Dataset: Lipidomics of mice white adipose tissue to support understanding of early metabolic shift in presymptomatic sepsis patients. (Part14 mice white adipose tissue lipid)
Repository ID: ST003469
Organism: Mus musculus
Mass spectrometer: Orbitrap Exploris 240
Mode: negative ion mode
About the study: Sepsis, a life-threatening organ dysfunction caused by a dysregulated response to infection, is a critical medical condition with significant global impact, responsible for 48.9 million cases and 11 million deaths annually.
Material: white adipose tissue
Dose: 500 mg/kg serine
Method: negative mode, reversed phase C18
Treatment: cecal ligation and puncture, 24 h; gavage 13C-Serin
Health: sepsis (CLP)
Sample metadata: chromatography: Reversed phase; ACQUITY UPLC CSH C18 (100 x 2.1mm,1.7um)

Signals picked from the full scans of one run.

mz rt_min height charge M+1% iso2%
1395.347 14.45 1.5e7 1 132 -
223.028 14.45 7.2e6 - - -
239.060 14.45 3.5e6 - - -
1387.317 14.45 2.3e6 1 83 65
1465.325 14.45 1.9e6 1 110 107
1476.205 14.45 1.9e6 1 90 83
313.078 14.45 1.8e6 1 22 14
1413.337 14.45 1.6e6 1 106 85
1385.319 14.45 1.3e6 1 124 -
1412.335 14.45 1.1e6 - - -
694.635 14.56 1.9e6 1 52 15
668.619 14.58 1.3e6 1 45 14
724.646 14.59 2.7e6 1 51 13
738.661 14.60 1.8e6 1 45 11
736.645 14.63 1.4e6 1 51 -
680.620 14.66 3.1e6 1 49 15
700.601 14.66 1.5e6 1 47 32
710.630 14.67 4.5e6 1 47 16
1469.367 14.68 8.5e6 1 142 -
223.028 14.68 5.0e6 - - -
239.060 14.68 2.1e6 - - -
890.685 14.68 1.9e6 1 58 15
313.078 14.68 1.2e6 1 20 13
916.700 14.71 2.9e6 1 59 21
223.028 14.88 2.5e6 - - -
694.635 14.90 4.9e6 1 51 14
684.606 14.90 1.2e6 1 50 36
696.651 15.05 1.4e6 1 48 14
223.028 15.07 1.6e6 - - -
235.926 21.01 1.4e6 1 4 -
384.935 21.02 1.2e6 1 8 -
316.948 21.03 1.8e6 1 6 -
248.960 21.03 1.8e6 1 5 -
362.940 21.03 1.1e6 1 21 13
452.922 21.03 1.1e6 1 10 -
520.910 21.03 1.1e6 1 9 -
235.926 21.90 1.2e6 1 4 -
